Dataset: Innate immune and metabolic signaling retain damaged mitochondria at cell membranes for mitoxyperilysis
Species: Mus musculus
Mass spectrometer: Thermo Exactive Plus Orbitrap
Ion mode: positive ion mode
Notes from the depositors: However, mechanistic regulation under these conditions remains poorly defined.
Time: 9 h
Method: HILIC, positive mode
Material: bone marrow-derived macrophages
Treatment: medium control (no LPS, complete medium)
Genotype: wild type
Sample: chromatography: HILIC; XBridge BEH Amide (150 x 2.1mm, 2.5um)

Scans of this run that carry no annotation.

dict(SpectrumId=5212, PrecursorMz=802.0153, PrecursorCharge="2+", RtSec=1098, productMz=[186.995,187.999,268.915,268.998,270.001,350.917,351.001,432.921,433.004,514.924,596.849,596.927,678.846,678.929], intensity=[739,18,23,999,34,124,33,65,56,100,14,72,13,11])

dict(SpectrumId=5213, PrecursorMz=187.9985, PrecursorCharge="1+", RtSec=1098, productMz=[104.992,105.996], intensity=[999,978])

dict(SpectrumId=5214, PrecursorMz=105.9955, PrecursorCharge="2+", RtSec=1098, productMz=[55.664,57.004,60.045,61.332,69.200,72.044,75.201,79.492,88.022,88.039,97.091,105.996,121.090], intensity=[35,31,999,34,34,337,36,33,34,96,34,91,34])

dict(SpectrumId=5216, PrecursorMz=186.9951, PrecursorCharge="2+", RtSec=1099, productMz=[104.992], intensity=[999])

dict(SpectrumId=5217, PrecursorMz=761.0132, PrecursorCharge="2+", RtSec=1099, productMz=[104.992,186.995,268.915,268.998,350.917], intensity=[579,999,72,395,44])

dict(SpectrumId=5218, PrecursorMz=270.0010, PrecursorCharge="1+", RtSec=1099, productMz=[104.992,105.996], intensity=[999,487])

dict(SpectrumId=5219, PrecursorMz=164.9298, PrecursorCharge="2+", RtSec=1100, productMz=[62.982,91.621,91.624,164.930,181.902], intensity=[354,20,16,999,6])

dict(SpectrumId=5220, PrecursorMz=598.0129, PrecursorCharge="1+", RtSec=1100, productMz=[104.992,105.996,164.930,186.912,186.995,187.999,268.915,268.998,269.918,270.001,350.918], intensity=[999,160,12,13,785,306,52,81,11,63,19])

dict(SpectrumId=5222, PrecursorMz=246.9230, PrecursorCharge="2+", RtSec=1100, productMz=[82.945,104.992,164.921,164.930,186.912], intensity=[51,24,999,348,29])

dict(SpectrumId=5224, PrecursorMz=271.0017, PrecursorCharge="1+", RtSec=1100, productMz=[104.992,105.996,106.997,188.917], intensity=[999,115,475,11])

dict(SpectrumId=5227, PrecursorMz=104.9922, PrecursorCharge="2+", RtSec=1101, productMz=[52.995,61.023,61.383,69.354,108.823,109.302,116.685,119.427], intensity=[779,767,846,839,944,999,988,945])

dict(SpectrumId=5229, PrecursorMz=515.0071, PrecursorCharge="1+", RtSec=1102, productMz=[104.992,186.912,186.995,268.915,268.998], intensity=[999,13,691,18,42])

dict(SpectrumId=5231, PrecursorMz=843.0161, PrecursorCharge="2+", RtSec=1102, productMz=[104.992,186.995,268.915,268.998,350.917], intensity=[444,999,54,638,54])

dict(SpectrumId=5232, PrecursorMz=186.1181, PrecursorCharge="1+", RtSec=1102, productMz=[145.071,153.097,157.893,177.050,186.118], intensity=[12,11,12,14,999])

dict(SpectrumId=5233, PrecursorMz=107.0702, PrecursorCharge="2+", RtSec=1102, productMz=[53.717,54.845,57.194,58.814,58.974,59.057,60.871,63.044,73.041,89.060,91.054,112.413,121.525], intensity=[26,22,24,21,22,27,26,68,25,999,27,25,26])

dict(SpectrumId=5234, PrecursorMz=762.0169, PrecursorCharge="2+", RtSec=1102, productMz=[104.992,105.996,186.995,187.999,268.915,268.998,270.001,288.860,350.917,351.921], intensity=[665,76,999,262,62,351,158,11,38,11])

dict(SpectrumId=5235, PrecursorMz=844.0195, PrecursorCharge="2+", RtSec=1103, productMz=[104.992,105.996,186.995,187.999,268.915,268.998,270.001,350.917,351.921], intensity=[510,50,999,232,43,573,222,42,13])

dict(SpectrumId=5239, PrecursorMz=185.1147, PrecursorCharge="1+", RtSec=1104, productMz=[91.621,109.294,127.914,154.534,185.115], intensity=[78,11,10,11,999])

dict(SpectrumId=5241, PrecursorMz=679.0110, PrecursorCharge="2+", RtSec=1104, productMz=[104.992,186.912,186.995,268.915,268.998,350.917], intensity=[583,11,999,70,300,28])

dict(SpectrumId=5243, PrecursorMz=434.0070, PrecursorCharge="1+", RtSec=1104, productMz=[104.992,105.996,186.995,187.999], intensity=[999,244,160,112])

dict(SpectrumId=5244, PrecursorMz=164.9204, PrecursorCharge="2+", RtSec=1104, productMz=[62.982,164.921], intensity=[999,391])

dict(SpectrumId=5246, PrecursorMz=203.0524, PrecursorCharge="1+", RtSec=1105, productMz=[70.001,82.999,120.143,123.088,141.836,144.950,163.033,191.833,203.053], intensity=[10,13,12,14,12,12,12,12,999])

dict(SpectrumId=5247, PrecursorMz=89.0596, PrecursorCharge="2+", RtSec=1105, productMz=[53.415,57.025,59.680,63.303,68.523,72.044,80.543,87.004,89.060,90.940,91.622,101.726], intensity=[26,27,27,25,29,51,31,52,999,27,34,26])

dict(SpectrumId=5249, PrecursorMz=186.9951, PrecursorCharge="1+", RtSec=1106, productMz=[104.992], intensity=[999])

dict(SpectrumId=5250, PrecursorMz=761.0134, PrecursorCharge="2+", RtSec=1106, productMz=[104.992,186.995,268.915,268.998,350.917], intensity=[587,999,75,412,43])

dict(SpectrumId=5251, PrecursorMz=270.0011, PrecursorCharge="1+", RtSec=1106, productMz=[104.992,105.996], intensity=[999,480])

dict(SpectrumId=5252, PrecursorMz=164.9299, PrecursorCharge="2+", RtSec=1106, productMz=[62.982,91.620,91.623,164.930], intensity=[417,6,11,999])

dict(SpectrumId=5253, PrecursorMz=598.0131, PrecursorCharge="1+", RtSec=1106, productMz=[104.992,105.996,186.912,186.995,187.999,268.915,268.998,270.001,350.917], intensity=[999,148,14,755,294,45,74,61,15])

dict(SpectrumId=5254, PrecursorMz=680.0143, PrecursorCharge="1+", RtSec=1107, productMz=[104.992,105.996,186.912,186.995,187.999,268.915,268.998,270.001,350.917], intensity=[692,91,11,999,323,61,257,153,31])

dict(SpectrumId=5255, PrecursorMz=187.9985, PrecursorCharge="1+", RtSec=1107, productMz=[104.992,105.996], intensity=[986,999])

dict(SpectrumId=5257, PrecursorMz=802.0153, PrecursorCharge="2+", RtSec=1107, productMz=[186.995,187.999,268.915,268.998,270.001,350.917,351.001,432.921,433.004,514.924,596.849,596.927,678.845,678.928], intensity=[740,15,20,999,31,115,35,62,59,97,12,65,12,11])

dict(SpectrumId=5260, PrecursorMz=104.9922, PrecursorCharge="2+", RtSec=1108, productMz=[56.303,56.360,56.773,60.122,60.872,61.450,63.537,67.353,69.392,70.899,77.652,79.366,83.373,100.977,111.617,112.163,116.015,120.332], intensity=[788,644,778,646,853,774,737,775,842,942,905,951,819,807,783,999,800,866])

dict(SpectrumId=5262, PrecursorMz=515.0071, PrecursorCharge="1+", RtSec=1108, productMz=[104.992,186.995,268.915,268.998], intensity=[999,683,19,40])

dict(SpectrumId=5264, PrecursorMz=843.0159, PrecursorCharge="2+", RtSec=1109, productMz=[104.992,186.995,268.915,268.998,350.917], intensity=[454,999,50,651,50])

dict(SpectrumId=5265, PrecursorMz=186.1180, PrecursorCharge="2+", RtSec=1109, productMz=[54.050,55.154,55.205,56.955,57.490,63.577,84.446,87.128,87.412,96.974,104.992,112.386,119.318,122.045,131.915,150.080,179.364,186.118,203.497], intensity=[10,11,10,10,9,12,11,12,10,11,12,11,11,12,12,10,11,999,13])

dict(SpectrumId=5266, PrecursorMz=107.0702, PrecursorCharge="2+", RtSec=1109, productMz=[52.823,57.512,60.801,62.917,63.044,64.010,69.135,70.719,79.955,84.874,85.442,89.060,89.244,108.642,114.605,114.983], intensity=[20,26,27,24,73,23,30,25,32,27,26,999,27,26,28,26])

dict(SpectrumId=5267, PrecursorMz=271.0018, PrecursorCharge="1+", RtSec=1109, productMz=[104.992,105.996,106.996], intensity=[999,114,447])

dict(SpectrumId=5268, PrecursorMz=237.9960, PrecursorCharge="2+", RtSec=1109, productMz=[124.938,136.048], intensity=[69,999])

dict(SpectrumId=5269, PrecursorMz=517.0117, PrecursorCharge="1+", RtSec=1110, productMz=[104.992,105.996,106.996,186.995,187.999,189.000,268.998,271.003], intensity=[999,101,161,534,104,220,24,21])

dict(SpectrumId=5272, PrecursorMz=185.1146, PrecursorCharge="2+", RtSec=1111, productMz=[54.363,58.703,60.673,68.709,77.508,79.177,82.837,85.572,86.446,89.452,91.623,97.233,104.510,108.172,117.080,124.238,135.611,155.675,176.046,185.115], intensity=[9,9,12,9,10,9,10,11,10,9,76,13,11,13,13,10,13,14,11,999])

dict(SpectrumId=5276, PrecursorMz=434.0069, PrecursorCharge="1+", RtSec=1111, productMz=[104.992,105.996,186.995,187.999], intensity=[999,245,169,109])

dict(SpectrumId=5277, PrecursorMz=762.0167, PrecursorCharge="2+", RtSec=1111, productMz=[104.992,105.996,186.995,187.999,268.915,268.998,270.001,350.917,351.921], intensity=[673,77,999,265,52,359,161,33,11])

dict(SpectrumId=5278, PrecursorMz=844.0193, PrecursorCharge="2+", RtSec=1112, productMz=[104.992,105.996,186.995,187.999,268.915,268.998,270.001,350.917,351.921], intensity=[518,50,999,228,39,567,221,37,11])

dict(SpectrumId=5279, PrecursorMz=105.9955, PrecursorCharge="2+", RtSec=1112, productMz=[50.490,51.614,56.728,57.123,58.664,59.109,59.373,60.045,63.558,68.644,69.526,72.044,88.039,118.742], intensity=[97,88,86,96,98,89,94,726,116,95,93,999,124,116])

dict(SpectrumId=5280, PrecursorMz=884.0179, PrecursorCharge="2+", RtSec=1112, productMz=[186.995,187.999,268.915,268.998,270.001,350.917,351.001,432.921,433.004,514.924,515.007,596.927,678.928], intensity=[610,13,11,999,34,60,44,35,94,61,13,51,12])

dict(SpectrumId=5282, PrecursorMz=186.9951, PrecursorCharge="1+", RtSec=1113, productMz=[104.992], intensity=[999])

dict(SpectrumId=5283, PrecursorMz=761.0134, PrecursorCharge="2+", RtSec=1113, productMz=[104.992,186.995,268.915,268.998,350.917], intensity=[569,999,69,395,42])

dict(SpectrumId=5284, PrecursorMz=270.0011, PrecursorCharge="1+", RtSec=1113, productMz=[104.992,105.996], intensity=[999,486])

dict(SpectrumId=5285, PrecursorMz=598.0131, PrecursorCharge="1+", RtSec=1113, productMz=[104.992,105.996,186.912,186.995,187.999,268.915,268.998,270.001,350.917], intensity=[999,160,14,822,305,42,84,60,15])

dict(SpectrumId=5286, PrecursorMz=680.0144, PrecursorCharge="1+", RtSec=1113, productMz=[104.992,105.996,186.995,187.999,268.915,268.998,270.001,350.917], intensity=[693,95,999,333,53,255,141,24])

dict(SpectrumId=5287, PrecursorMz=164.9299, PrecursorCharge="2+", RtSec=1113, productMz=[62.982,91.623,164.930], intensity=[402,10,999])
